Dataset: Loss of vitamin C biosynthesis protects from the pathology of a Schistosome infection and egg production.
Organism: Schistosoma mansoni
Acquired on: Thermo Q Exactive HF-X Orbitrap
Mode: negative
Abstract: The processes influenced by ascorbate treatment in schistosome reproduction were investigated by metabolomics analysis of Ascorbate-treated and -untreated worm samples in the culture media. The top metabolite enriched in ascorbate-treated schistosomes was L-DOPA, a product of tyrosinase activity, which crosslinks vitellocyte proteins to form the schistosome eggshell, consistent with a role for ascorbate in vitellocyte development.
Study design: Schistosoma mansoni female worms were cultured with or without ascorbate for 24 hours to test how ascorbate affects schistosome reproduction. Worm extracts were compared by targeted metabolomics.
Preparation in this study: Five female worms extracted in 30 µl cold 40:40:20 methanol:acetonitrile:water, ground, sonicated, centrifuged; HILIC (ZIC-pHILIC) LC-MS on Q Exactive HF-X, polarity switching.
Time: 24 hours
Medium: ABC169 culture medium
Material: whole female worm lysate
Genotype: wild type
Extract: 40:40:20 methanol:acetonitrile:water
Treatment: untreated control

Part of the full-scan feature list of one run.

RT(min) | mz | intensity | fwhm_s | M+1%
6.76 | 377.090 | 1.3e5 | 6 | -
6.76 | 315.254 | 1.1e5 | 41 | -
6.76 | 311.958 | 1.0e5 | 5 | -
6.78 | 297.244 | 3.2e5 | 49 | -
6.78 | 190.047 | 2.3e5 | 6 | -
6.78 | 269.249 | 2.1e5 | 30 | -
6.78 | 293.014 | 1.4e5 | 9 | -
6.78 | 121.039 | 1.1e5 | 35 | -
6.79 | 129.019 | 1.7e6 | 8 | 4
6.79 | 174.017 | 1.2e6 | 8 | 4
6.79 | 99.009 | 1.1e6 | 9 | -
6.79 | 215.067 | 8.9e5 | 7 | -
6.79 | 114.034 | 3.3e5 | 15 | -
6.79 | 141.048 | 1.7e5 | 50 | -
6.79 | 171.078 | 1.5e5 | 9 | -
6.79 | 324.904 | 1.3e5 | 5 | -
6.79 | 128.062 | 9.5e4 | 25 | -
6.81 | 171.834 | 8.6e5 | 7 | -
6.81 | 156.994 | 2.1e5 | 15 | -
6.81 | 154.966 | 1.0e5 | 42 | -
6.83 | 255.225 | 2.0e5 | 18 | -
6.83 | 119.947 | 1.9e5 | 15 | -
6.83 | 271.228 | 1.5e5 | 14 | -
6.83 | 170.875 | 1.4e5 | 25 | -
6.83 | 379.105 | 1.0e5 | 6 | -
6.85 | 135.971 | 2.3e6 | 9 | -
6.85 | 145.062 | 2.9e5 | 8 | -
6.85 | 117.056 | 1.9e5 | 41 | -
6.85 | 246.110 | 1.7e5 | 8 | -
6.85 | 180.088 | 1.2e5 | 9 | -
6.87 | 116.072 | 1.6e6 | 8 | -
6.87 | 210.932 | 9.4e5 | 11 | -
6.87 | 130.957 | 5.7e5 | 17 | -
6.87 | 203.023 | 2.1e5 | 14 | -
6.87 | 286.912 | 1.6e5 | 9 | -
6.87 | 376.118 | 1.6e5 | 8 | -
6.87 | 173.118 | 1.0e5 | 35 | -
6.89 | 208.935 | 2.4e6 | 10 | -
6.89 | 115.040 | 6.6e5 | 181 | -
6.89 | 209.934 | 2.2e5 | 9 | -
6.89 | 134.866 | 1.6e5 | 18 | -
6.89 | 283.257 | 1.1e5 | 8 | -
6.91 | 176.826 | 9.5e5 | 11 | -
6.91 | 216.099 | 2.8e5 | 7 | -
6.91 | 167.837 | 2.0e5 | 6 | -
6.91 | 132.954 | 1.9e5 | 22 | -
6.91 | 371.137 | 1.5e5 | 11 | -
6.91 | 271.105 | 1.1e5 | 11 | -
6.91 | 162.020 | 1.1e5 | 48 | -
6.91 | 198.954 | 9.5e4 | 34 | -
6.93 | 94.981 | 2.3e6 | 7 | -
6.93 | 205.083 | 5.4e5 | 8 | -
6.93 | 160.842 | 1.2e5 | 16 | -
6.95 | 156.991 | 2.9e6 | 6 | -
6.95 | 245.043 | 1.8e6 | 16 | 7
6.95 | 175.072 | 5.9e5 | 9 | -
6.95 | 285.046 | 2.4e5 | 10 | -
6.95 | 173.093 | 2.4e5 | 10 | -
6.95 | 244.167 | 2.2e5 | 10 | -
6.95 | 228.099 | 1.7e5 | 9 | -
6.95 | 162.839 | 1.2e5 | 15 | -
6.95 | 125.036 | 1.0e5 | 13 | -
6.97 | 132.868 | 4.4e5 | 17 | -
6.97 | 215.026 | 2.8e5 | 6 | -
6.97 | 165.058 | 2.2e5 | 14 | -
6.97 | 277.051 | 1.7e5 | 21 | -
6.97 | 169.834 | 1.5e5 | 19 | -
6.97 | 131.046 | 1.4e5 | 9 | -
6.97 | 155.038 | 1.1e5 | 25 | -
6.97 | 136.863 | 1.0e5 | 7 | -
6.98 | 92.928 | 1.2e6 | 42 | -
6.98 | 152.996 | 3.1e5 | 8 | -
6.98 | 125.900 | 2.9e5 | 42 | -
6.98 | 368.125 | 1.8e5 | 9 | -
6.98 | 279.099 | 1.8e5 | 9 | -
6.98 | 397.116 | 1.4e5 | 15 | -
7.00 | 140.986 | 1.5e5 | 11 | -
7.02 | 116.072 | 1.9e6 | 44 | -
7.02 | 172.958 | 1.7e6 | 39 | -
7.02 | 369.121 | 9.1e5 | 9 | 14
7.02 | 96.977 | 7.0e5 | 5 | -
7.02 | 232.925 | 6.3e5 | 5 | -
7.02 | 176.093 | 5.4e5 | 7 | -
7.02 | 116.972 | 5.4e5 | 44 | -
7.02 | 311.169 | 3.9e5 | 5 | -
7.02 | 154.947 | 3.7e5 | 40 | -
7.02 | 203.083 | 3.2e5 | 6 | -
7.02 | 232.979 | 2.4e5 | 16 | -
7.02 | 95.980 | 2.1e5 | 6 | -
7.02 | 94.996 | 2.1e5 | 7 | -
7.02 | 205.052 | 2.0e5 | 6 | -
7.02 | 218.103 | 1.8e5 | 6 | -
7.02 | 173.957 | 1.7e5 | 22 | -
7.02 | 96.922 | 1.3e5 | 38 | -
7.02 | 255.225 | 1.2e5 | 9 | -
7.02 | 174.955 | 1.0e5 | 27 | -
7.04 | 113.024 | 2.4e6 | 6 | -
7.04 | 214.974 | 7.4e5 | 7 | -
7.04 | 164.039 | 7.2e5 | 9 | -
7.04 | 222.135 | 4.5e5 | 23 | -
7.04 | 154.966 | 1.6e5 | 22 | -
7.04 | 132.946 | 1.5e5 | 39 | -
7.04 | 199.098 | 1.4e5 | 6 | -
7.04 | 330.919 | 1.2e5 | 23 | -
7.04 | 283.176 | 1.0e5 | 46 | -
7.04 | 215.049 | 9.9e4 | 15 | -
7.06 | 215.027 | 7.4e5 | 30 | -
7.06 | 319.007 | 3.4e5 | 20 | -
7.06 | 112.016 | 1.4e5 | 5 | -
7.06 | 215.056 | 1.1e5 | 20 | -
7.06 | 318.010 | 1.0e5 | 18 | -
7.08 | 255.159 | 1.5e5 | 22 | -
7.08 | 227.104 | 1.4e5 | 24 | -
7.10 | 217.025 | 1.6e5 | 18 | -
7.10 | 132.030 | 1.3e5 | 15 | -
7.10 | 427.126 | 1.2e5 | 17 | -
7.10 | 155.037 | 1.2e5 | 15 | -
7.12 | 101.024 | 1.6e6 | 32 | -
7.12 | 105.019 | 1.3e6 | 9 | -
7.12 | 171.066 | 1.2e6 | 10 | 10
7.12 | 127.076 | 3.4e5 | 9 | -
7.12 | 160.061 | 1.0e5 | 25 | -
7.14 | 293.069 | 3.5e5 | 8 | -
7.14 | 147.030 | 1.3e5 | 9 | -
7.14 | 179.060 | 1.1e5 | 16 | -
7.16 | 137.987 | 6.5e5 | 18 | -
7.16 | 283.030 | 5.7e5 | 33 | -
7.16 | 275.054 | 4.3e5 | 25 | -
7.16 | 216.972 | 2.8e5 | 27 | -
7.16 | 282.034 | 1.7e5 | 27 | -
7.16 | 184.062 | 1.7e5 | 32 | -
7.16 | 136.892 | 9.9e4 | 15 | -
7.16 | 128.008 | 9.8e4 | 16 | -
7.17 | 255.237 | 4.3e5 | 66 | -
7.17 | 217.024 | 3.5e5 | 32 | -
7.17 | 332.146 | 3.2e5 | 10 | -
7.17 | 217.090 | 2.4e5 | 18 | -
7.17 | 399.144 | 1.5e5 | 12 | -
7.17 | 199.098 | 1.4e5 | 30 | -
7.17 | 242.085 | 1.4e5 | 8 | -
7.17 | 202.083 | 1.3e5 | 15 | -
7.17 | 121.039 | 1.2e5 | 24 | -
7.17 | 239.060 | 1.0e5 | 14 | -
7.19 | 259.130 | 1.2e6 | 9 | 16
7.19 | 284.125 | 1.3e5 | 10 | -
7.19 | 215.052 | 1.2e5 | 15 | -
7.21 | 155.004 | 5.3e5 | 30 | -
7.21 | 140.072 | 2.8e5 | 39 | -
7.21 | 161.057 | 2.4e5 | 7 | -
7.21 | 215.043 | 1.1e5 | 9 | -
7.23 | 88.025 | 9.2e5 | 9 | -
7.23 | 156.001 | 6.0e5 | 42 | -
7.23 | 156.998 | 3.5e5 | 41 | -
7.23 | 216.970 | 2.6e5 | 23 | -
7.23 | 114.079 | 2.3e5 | 11 | -
7.23 | 157.006 | 1.7e5 | 39 | -
7.25 | 232.094 | 4.3e5 | 9 | -
7.25 | 258.921 | 1.7e5 | 15 | -
7.25 | 253.217 | 1.5e5 | 20 | -
7.25 | 123.056 | 1.2e5 | 14 | -
7.25 | 154.967 | 1.0e5 | 9 | -
7.25 | 784.149 | 9.8e4 | 8 | -
7.27 | 130.051 | 2.2e6 | 11 | 6
7.27 | 165.058 | 8.3e5 | 14 | -
7.27 | 136.991 | 2.7e5 | 51 | -
7.27 | 76.970 | 2.6e5 | 10 | -
7.27 | 127.040 | 1.2e5 | 18 | -
7.27 | 137.940 | 1.2e5 | 18 | -
7.27 | 435.173 | 1.1e5 | 6 | -
7.29 | 323.079 | 1.1e6 | 8 | 15
7.29 | 165.023 | 6.8e5 | 10 | -
7.29 | 187.098 | 6.2e5 | 8 | -
7.29 | 322.083 | 3.8e5 | 7 | -
7.29 | 259.105 | 2.0e5 | 7 | -
7.29 | 77.040 | 1.8e5 | 12 | -
7.29 | 155.038 | 1.3e5 | 12 | -
7.29 | 215.015 | 1.1e5 | 24 | -
7.31 | 547.168 | 2.6e5 | 24 | -
7.31 | 96.009 | 2.2e5 | 66 | -
7.31 | 290.088 | 2.0e5 | 11 | -
7.31 | 255.310 | 1.6e5 | 11 | -
7.33 | 245.114 | 2.4e6 | 15 | 13
7.33 | 197.022 | 3.0e5 | 16 | -
7.33 | 251.918 | 2.1e5 | 12 | -
7.33 | 121.055 | 2.1e5 | 12 | -
7.33 | 119.011 | 1.4e5 | 9 | -
7.33 | 165.030 | 1.4e5 | 15 | -
7.33 | 165.011 | 1.0e5 | 9 | -
7.34 | 215.039 | 6.3e5 | 27 | -
7.34 | 242.052 | 5.4e5 | 25 | -
7.34 | 168.043 | 5.1e5 | 11 | -
7.34 | 170.997 | 4.2e5 | 12 | -
7.34 | 111.020 | 3.9e5 | 27 | -
7.34 | 95.014 | 3.0e5 | 19 | -
7.34 | 609.130 | 1.6e5 | 11 | -
7.34 | 352.028 | 1.6e5 | 11 | -
7.34 | 131.071 | 1.4e5 | 44 | -
7.34 | 119.032 | 1.4e5 | 28 | -
7.34 | 226.049 | 1.3e5 | 9 | -
7.34 | 144.038 | 1.3e5 | 23 | -
7.34 | 246.030 | 1.2e5 | 12 | -
7.36 | 298.114 | 1.0e6 | 10 | -
7.36 | 191.067 | 9.1e5 | 7 | -
7.36 | 78.959 | 7.3e5 | 10 | -
7.36 | 214.973 | 7.2e5 | 11 | -
7.36 | 121.032 | 6.0e5 | 14 | -
7.36 | 131.035 | 5.3e5 | 30 | -
7.36 | 318.096 | 5.2e5 | 8 | -
7.36 | 549.174 | 3.4e5 | 8 | -
7.36 | 306.100 | 3.3e5 | 12 | -
7.36 | 287.052 | 2.8e5 | 10 | -
7.36 | 112.017 | 2.6e5 | 10 | -
7.36 | 288.120 | 2.5e5 | 12 | -
7.36 | 176.009 | 2.3e5 | 16 | -
7.36 | 118.027 | 2.2e5 | 11 | -
7.36 | 257.043 | 2.1e5 | 7 | -
7.36 | 374.075 | 1.8e5 | 16 | -
7.36 | 200.054 | 1.6e5 | 22 | -
7.36 | 87.010 | 1.3e5 | 5 | -
7.36 | 77.887 | 1.2e5 | 16 | -
7.36 | 253.915 | 1.1e5 | 14 | -
7.38 | 171.006 | 9.5e5 | 12 | -
7.38 | 375.154 | 7.6e5 | 6 | -
7.38 | 225.394 | 4.2e5 | 19 | -
7.38 | 72.009 | 4.0e5 | 12 | -
7.38 | 72.993 | 4.0e5 | 28 | -
7.38 | 269.212 | 3.9e5 | 80 | -
7.38 | 573.115 | 3.9e5 | 6 | -
7.38 | 165.040 | 3.7e5 | 7 | -
7.38 | 806.278 | 2.3e5 | 9 | -
7.38 | 147.030 | 1.6e5 | 15 | -
7.38 | 207.051 | 1.5e5 | 34 | -
7.40 | 345.143 | 2.5e6 | 9 | 14
7.40 | 71.014 | 2.1e6 | 26 | -
7.40 | 143.035 | 1.5e6 | 28 | -
7.40 | 245.043 | 1.3e6 | 8 | -
7.40 | 167.021 | 1.1e6 | 8 | -
7.40 | 217.037 | 9.5e5 | 32 | -
7.40 | 116.035 | 4.7e5 | 79 | -
7.40 | 256.096 | 3.9e5 | 14 | -
7.40 | 152.996 | 3.7e5 | 12 | -
7.40 | 236.078 | 3.5e5 | 7 | -
7.40 | 221.067 | 3.3e5 | 10 | -
7.40 | 122.025 | 2.9e5 | 39 | -
7.40 | 350.031 | 2.7e5 | 20 | -
7.40 | 328.117 | 2.2e5 | 9 | -
7.40 | 300.492 | 1.9e5 | 31 | -
7.40 | 83.014 | 1.8e5 | 9 | -
7.40 | 159.103 | 1.8e5 | 18 | -
7.40 | 215.056 | 1.5e5 | 9 | -
7.40 | 243.077 | 1.4e5 | 8 | -
7.40 | 77.876 | 1.2e5 | 35 | -
7.40 | 383.100 | 1.1e5 | 9 | -
7.42 | 268.104 | 3.1e6 | 9 | 10
7.42 | 161.045 | 1.8e6 | 17 | 7
7.42 | 165.058 | 1.4e6 | 7 | -
7.42 | 165.015 | 1.0e6 | 10 | -
7.42 | 170.043 | 8.5e5 | 18 | -
7.42 | 215.092 | 8.1e5 | 28 | -
7.42 | 85.029 | 7.1e5 | 16 | -
7.42 | 89.045 | 4.1e5 | 12 | -
7.42 | 217.089 | 2.9e5 | 16 | -
7.42 | 186.017 | 2.7e5 | 18 | -
7.42 | 114.936 | 2.6e5 | 15 | -
7.42 | 161.057 | 2.4e5 | 14 | -
7.42 | 402.165 | 2.2e5 | 12 | -
7.42 | 248.973 | 1.7e5 | 26 | -
7.42 | 309.171 | 1.7e5 | 33 | -
7.42 | 213.150 | 1.7e5 | 32 | -
7.42 | 104.035 | 1.2e5 | 33 | -
7.42 | 77.853 | 1.1e5 | 7 | -
7.42 | 97.029 | 1.1e5 | 22 | -
7.42 | 100.348 | 1.0e5 | 11 | -
7.44 | 101.024 | 2.1e6 | 18 | 8
7.44 | 215.028 | 6.2e5 | 12 | -
7.44 | 149.045 | 4.3e5 | 10 | -
7.44 | 184.028 | 3.6e5 | 20 | -
7.44 | 125.024 | 3.5e5 | 11 | -
7.44 | 77.040 | 2.8e5 | 10 | -
7.44 | 110.025 | 2.8e5 | 18 | -
7.44 | 137.024 | 1.7e5 | 17 | -
7.44 | 191.056 | 1.7e5 | 19 | -
7.44 | 77.831 | 1.4e5 | 39 | -
7.44 | 114.058 | 1.2e5 | 17 | -
7.44 | 179.101 | 1.1e5 | 24 | -
7.46 | 228.064 | 6.6e5 | 11 | -
7.46 | 89.037 | 5.9e5 | 12 | -
7.46 | 853.927 | 3.2e5 | 8 | -
7.46 | 293.010 | 2.7e5 | 12 | -
7.46 | 255.309 | 1.9e5 | 71 | -
7.46 | 205.053 | 1.8e5 | 14 | -
7.46 | 129.092 | 1.7e5 | 20 | -
7.46 | 185.155 | 1.6e5 | 8 | -
7.48 | 325.125 | 6.7e5 | 14 | -
7.48 | 215.040 | 4.3e5 | 9 | -
7.48 | 86.025 | 2.2e5 | 7 | -
7.48 | 213.186 | 1.8e5 | 35 | -
7.48 | 144.066 | 1.7e5 | 31 | -
7.50 | 143.071 | 4.7e5 | 393 | -
7.50 | 121.032 | 2.6e5 | 7 | -
7.51 | 361.007 | 2.7e5 | 26 | -
7.51 | 218.078 | 1.7e5 | 17 | -
7.51 | 119.011 | 1.7e5 | 26 | -
7.51 | 211.134 | 1.0e5 | 11 | -
7.53 | 121.054 | 6.0e5 | 31 | -
7.53 | 136.991 | 2.8e5 | 38 | -
7.53 | 232.102 | 2.3e5 | 10 | -
7.53 | 158.989 | 1.6e5 | 6 | -
7.53 | 327.181 | 1.2e5 | 32 | -
7.53 | 118.969 | 1.1e5 | 15 | -
7.55 | 189.040 | 2.0e6 | 5 | -
7.55 | 88.025 | 1.5e6 | 6 | -
7.55 | 127.052 | 1.4e6 | 5 | -
7.55 | 79.957 | 1.2e6 | 5 | -
7.55 | 180.067 | 1.2e6 | 6 | -
7.55 | 311.169 | 6.9e5 | 7 | -
7.55 | 325.184 | 6.5e5 | 7 | -
7.55 | 154.947 | 4.9e5 | 6 | -
7.55 | 435.173 | 3.4e5 | 10 | -
7.55 | 96.976 | 3.1e5 | 7 | -
7.55 | 196.065 | 2.7e5 | 18 | -
7.55 | 185.082 | 2.1e5 | 45 | -
7.55 | 132.946 | 1.8e5 | 18 | -
7.55 | 184.061 | 1.8e5 | 41 | -
7.55 | 171.833 | 1.7e5 | 7 | -
7.55 | 156.067 | 1.6e5 | 34 | -
7.55 | 185.057 | 1.1e5 | 9 | -
7.57 | 165.058 | 2.1e6 | 20 | 10
7.57 | 165.016 | 1.3e6 | 11 | -
7.57 | 195.811 | 1.5e5 | 11 | -
7.59 | 168.836 | 1.5e6 | 15 | -
7.59 | 210.932 | 5.9e5 | 12 | -
7.59 | 145.057 | 5.2e5 | 7 | -
7.59 | 399.144 | 4.1e5 | 8 | -
7.59 | 109.041 | 4.1e5 | 5 | -
7.59 | 198.954 | 2.4e5 | 10 | -
7.59 | 245.089 | 2.2e5 | 6 | -
7.59 | 114.033 | 1.6e5 | 26 | -
7.59 | 312.908 | 1.4e5 | 8 | -
7.59 | 140.035 | 1.3e5 | 62 | -
7.61 | 130.957 | 2.3e6 | 8 | -
7.61 | 208.935 | 1.8e6 | 10 | -
7.61 | 92.928 | 1.7e6 | 17 | -
7.61 | 172.830 | 1.2e6 | 14 | 11
7.61 | 132.868 | 1.1e6 | 11 | -
7.61 | 94.925 | 1.0e6 | 16 | -
7.61 | 108.902 | 8.4e5 | 15 | -
7.61 | 132.954 | 8.1e5 | 8 | -
7.61 | 93.034 | 6.5e5 | 22 | -
7.61 | 110.899 | 5.3e5 | 16 | -
7.61 | 258.921 | 4.9e5 | 9 | -
7.61 | 218.994 | 4.1e5 | 10 | -
7.61 | 576.030 | 4.0e5 | 9 | -
7.61 | 134.865 | 3.9e5 | 15 | -
7.61 | 172.832 | 3.5e5 | 14 | -
7.61 | 136.863 | 3.1e5 | 15 | -
7.61 | 145.050 | 3.0e5 | 5 | -
7.61 | 134.866 | 2.9e5 | 16 | -
7.61 | 136.892 | 2.9e5 | 15 | -
7.61 | 165.006 | 2.8e5 | 17 | -
7.61 | 167.837 | 2.7e5 | 7 | -
7.61 | 276.932 | 2.3e5 | 11 | -
7.61 | 169.834 | 2.0e5 | 8 | -
7.61 | 166.039 | 1.7e5 | 7 | -
7.61 | 401.168 | 1.7e5 | 8 | -
7.61 | 162.839 | 1.5e5 | 9 | -
7.61 | 84.045 | 1.4e5 | 9 | -
7.61 | 722.058 | 1.4e5 | 6 | -
7.61 | 344.146 | 1.3e5 | 28 | -
7.61 | 359.157 | 1.3e5 | 7 | -
7.61 | 364.119 | 1.2e5 | 6 | -
7.61 | 77.887 | 1.2e5 | 16 | -
7.61 | 276.953 | 1.2e5 | 6 | -
7.61 | 736.034 | 1.1e5 | 5 | -
7.63 | 88.041 | 1.7e6 | 14 | -
7.63 | 203.020 | 1.6e6 | 14 | -
7.63 | 134.895 | 7.0e5 | 16 | -
7.63 | 205.017 | 6.1e5 | 11 | -
7.63 | 698.079 | 4.7e5 | 7 | -
7.63 | 313.113 | 4.5e5 | 11 | -
7.63 | 125.035 | 4.2e5 | 12 | -
7.63 | 330.919 | 4.0e5 | 8 | 31
7.63 | 246.057 | 3.8e5 | 10 | -
7.63 | 94.990 | 3.5e5 | 8 | -
7.63 | 262.976 | 2.5e5 | 12 | -
7.63 | 209.934 | 2.5e5 | 6 | -
7.63 | 260.979 | 2.5e5 | 9 | -
7.63 | 720.060 | 2.2e5 | 15 | -
7.63 | 176.826 | 2.0e5 | 11 | -
7.63 | 350.049 | 1.8e5 | 9 | -
7.63 | 188.068 | 1.7e5 | 7 | -
7.63 | 82.030 | 1.3e5 | 15 | -
7.63 | 160.842 | 1.3e5 | 8 | -
7.63 | 248.054 | 1.2e5 | 12 | -
7.63 | 140.986 | 1.1e5 | 23 | -
7.65 | 181.039 | 2.4e6 | 9 | 7
7.65 | 98.967 | 1.5e6 | 12 | -
7.65 | 308.099 | 3.6e5 | 8 | -
7.65 | 77.040 | 3.3e5 | 6 | -
7.65 | 107.025 | 2.9e5 | 10 | -
